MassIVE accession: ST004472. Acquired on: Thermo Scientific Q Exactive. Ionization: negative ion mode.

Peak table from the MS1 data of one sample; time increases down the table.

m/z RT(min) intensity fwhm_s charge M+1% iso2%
305.160 3.00 7.6e5 5 1 13 -
544.268 3.00 6.7e5 4 - - -
317.161 3.00 6.7e5 4 1 17 -
478.294 3.00 6.5e5 5 1 30 -
508.340 3.00 6.1e5 5 - - -
257.176 3.00 5.4e5 3 - - -
620.335 3.00 5.3e5 4 1 38 -
451.213 3.00 4.4e5 4 1 26 -
571.288 3.00 3.9e5 4 1 32 -
645.304 3.00 3.6e5 4 1 30 -
524.657 3.00 3.4e5 5 - - -
697.356 3.00 3.3e5 4 - - -
409.236 3.00 2.9e5 6 - - -
435.251 3.00 2.9e5 5 - - -
428.211 3.00 2.8e5 3 - - -
369.228 3.00 2.6e5 4 - - -
361.181 3.00 2.4e5 2 - - -
231.077 3.00 2.4e5 7 - - -
629.366 3.00 2.3e5 3 - - -
331.176 3.00 2.3e5 4 - - -
315.145 3.00 2.2e5 4 - - -
527.298 3.00 2.1e5 4 - - -
453.131 3.00 2.1e5 4 - - -
504.242 3.00 2.0e5 5 - - -
134.865 3.00 2.0e5 6 - - -
569.365 3.00 2.0e5 3 - - -
901.498 3.00 2.0e5 4 - - -
656.370 3.00 1.9e5 5 - - -
273.171 3.00 1.8e5 3 - - -
229.144 3.00 1.8e5 3 - - -
482.258 3.00 1.7e5 3 - - -
341.197 3.00 1.7e5 3 - - -
243.160 3.00 1.5e5 3 - - -
502.166 3.00 1.5e5 4 - - -
636.331 3.00 1.5e5 5 - - -
241.030 3.00 1.5e5 5 - - -
515.680 3.00 1.4e5 6 - - -
335.163 3.00 1.4e5 4 - - -
951.543 3.00 1.3e5 4 - - -
588.330 3.00 1.3e5 5 - - -
929.528 3.00 1.3e5 4 - - -
319.027 3.00 1.3e5 6 - - -
500.657 3.00 1.3e5 4 - - -
485.092 3.00 1.2e5 4 - - -
429.011 3.00 1.2e5 3 - - -
391.212 3.00 1.2e5 7 - - -
159.056 3.00 8.3e5 6 - - -
172.098 3.00 7.4e5 4 - - -
178.051 3.00 5.9e5 4 - - -
544.317 3.00 5.8e5 5 1 32 -
173.004 3.00 5.7e5 37 - - -
457.236 3.00 4.9e5 5 1 24 -
204.066 3.00 4.8e5 7 - - -
525.664 3.00 4.6e5 5 2 65 -
605.300 3.00 4.1e5 5 - - -
634.317 3.00 3.5e5 6 1 39 -
384.185 3.00 3.1e5 5 - - -
499.266 3.00 2.8e5 6 - - -
383.207 3.00 1.8e5 3 - - -
440.162 3.00 1.8e5 5 - - -
245.139 3.00 1.6e5 4 - - -
285.126 3.00 1.6e5 4 - - -
454.227 3.00 1.6e5 5 - - -
508.249 3.00 1.6e5 4 - - -
652.384 3.00 1.5e5 4 - - -
506.324 3.00 1.4e5 5 - - -
338.012 3.00 1.4e5 6 - - -
468.217 3.00 1.3e5 4 - - -
377.218 3.00 1.3e5 4 - - -
399.202 3.00 1.2e5 3 - - -
307.112 3.01 6.3e5 5 - - -
147.066 3.01 3.0e5 11 - - -
514.673 3.01 2.6e5 3 2 52 -
405.907 3.01 2.3e5 4 - - -
662.279 3.01 2.2e5 4 - - -
351.102 3.01 1.3e5 3 - - -
405.205 3.01 1.3e5 4 - - -
433.235 3.01 5.4e5 6 1 28 -
526.294 3.01 5.2e5 4 - - -
303.146 3.01 4.5e5 6 - - -
501.665 3.01 3.9e5 4 - - -
525.302 3.01 3.3e5 5 - - -
537.664 3.01 2.8e5 5 2 51 -
496.268 3.01 2.7e5 4 - - -
644.291 3.01 2.7e5 4 - - -
378.132 3.01 2.6e5 7 - - -
540.330 3.01 2.1e5 4 - - -
158.082 3.01 1.9e5 6 - - -
622.306 3.01 1.9e5 4 - - -
454.111 3.01 1.9e5 4 - - -
522.252 3.01 1.7e5 4 - - -
581.320 3.01 1.6e5 3 - - -
255.141 3.01 1.6e5 3 - - -
552.308 3.01 1.5e5 5 - - -
509.344 3.01 1.4e5 5 - - -
933.533 3.01 1.4e5 4 - - -
530.694 3.01 1.3e5 4 - - -
526.669 3.01 1.3e5 6 - - -
610.316 3.01 1.2e5 5 - - -
572.348 3.01 1.2e5 4 - - -
498.263 3.02 9.3e5 5 - - -
557.321 3.02 7.9e5 5 - - -
258.055 3.02 7.2e5 9 - - -
528.308 3.02 6.7e5 5 1 28 -
604.319 3.02 6.3e5 5 1 44 43
99.009 3.02 4.7e5 7 - - -
504.309 3.02 3.7e5 5 1 32 -
175.001 3.02 2.9e5 45 - - -
131.035 3.02 2.8e5 11 - - -
502.274 3.02 2.1e5 7 - - -
481.235 3.02 2.1e5 6 - - -
663.290 3.02 2.0e5 4 - - -
606.284 3.02 1.9e5 5 - - -
545.272 3.02 1.9e5 5 - - -
525.159 3.02 1.9e5 5 - - -
478.120 3.02 1.8e5 9 - - -
528.285 3.02 1.7e5 3 - - -
684.401 3.02 1.6e5 4 - - -
474.147 3.02 1.5e5 3 - - -
143.071 3.02 1.5e5 40 - - -
309.043 3.02 1.4e5 4 - - -
578.749 3.02 1.4e5 5 - - -
496.247 3.02 1.2e5 4 - - -
515.102 3.02 4.2e5 6 1 22 -
273.066 3.02 2.4e5 6 - - -
398.104 3.02 2.0e5 7 - - -
546.314 3.02 1.9e5 3 - - -
406.435 3.02 1.8e5 3 - - -
166.018 3.02 1.7e5 8 - - -
514.166 3.02 1.3e5 3 - - -
98.967 3.03 1.8e5 38 - - -
261.055 3.04 3.6e5 10 - - -
294.032 3.04 2.7e5 7 - - -
180.078 3.04 2.1e5 12 - - -
260.044 3.04 2.0e5 6 - - -
117.055 3.04 1.2e5 10 - - -
218.103 3.04 5.5e5 11 - - -
123.949 3.04 2.0e5 11 - - -
123.902 3.04 1.3e5 15 - - -
124.991 3.04 1.2e5 8 - - -
142.973 3.05 8.7e5 14 - - -
328.484 3.05 1.2e5 8 - - -
409.985 3.05 1.2e5 6 - - -
89.969 3.05 3.5e5 11 - - -
250.976 3.05 1.5e5 11 - - -
354.985 3.05 1.4e5 8 - - -
442.143 3.06 3.7e5 15 1 30 35
98.025 3.06 3.1e5 56 - - -
533.120 3.06 2.1e5 12 - - -
531.123 3.06 2.1e5 13 - - -
305.056 3.06 2.1e5 25 - - -
125.946 3.06 1.8e5 12 - - -
462.989 3.06 1.7e5 10 - - -
329.483 3.06 1.2e5 10 - - -
96.970 3.06 5.3e5 31 - - -
87.972 3.06 5.2e5 12 - - -
518.101 3.06 2.4e5 9 - - -
246.982 3.06 1.7e5 12 - - -
299.985 3.06 1.5e5 11 - - -
303.979 3.07 2.7e5 9 - - -
248.979 3.07 2.7e5 12 - - -
305.976 3.07 1.3e5 8 - - -
301.982 3.07 3.3e5 10 - - -
371.104 3.07 1.5e5 12 - - -
220.971 3.07 1.4e5 17 - - -
140.976 3.08 9.4e5 13 - - -
73.029 3.08 8.8e5 72 - - -
144.970 3.08 2.9e5 14 - - -
356.982 3.08 1.5e5 9 - - -
115.040 3.09 3.4e5 62 - - -
103.040 3.09 2.2e5 17 - - -
105.989 3.09 1.4e5 27 - - -
199.970 3.09 1.2e5 13 - - -
405.910 3.10 1.5e5 5 1 28 -
197.973 3.11 4.8e5 14 - - -
210.931 3.11 4.1e5 16 - - -
256.039 3.11 2.6e5 20 - - -
208.934 3.13 1.0e6 17 - - -
193.979 3.13 8.1e5 14 - - -
286.912 3.13 1.4e5 13 - - -
75.008 3.14 6.2e5 43 - - -
130.087 3.14 3.8e5 39 - - -
99.009 3.14 3.1e5 11 - - -
116.972 3.14 1.6e5 32 - - -
406.432 3.14 1.5e5 4 - - -
116.071 3.16 1.9e5 38 - - -
128.035 3.16 1.3e5 32 - - -
406.423 3.19 1.3e5 5 1 28 -
198.954 3.19 1.2e5 41 - - -
405.904 3.22 1.5e5 6 1 26 -
406.428 3.25 1.3e5 9 1 28 -
250.981 3.27 3.7e5 23 - - -
252.978 3.28 1.6e5 21 - - -
253.217 3.33 3.3e5 1 - - -
241.217 3.33 1.4e5 2 - - -
816.530 3.37 1.8e5 14 - - -
840.575 3.37 1.2e5 12 - - -
530.278 3.41 1.7e5 8 1 31 -
178.051 3.42 1.5e5 8 - - -
619.288 3.44 1.3e5 7 - - -
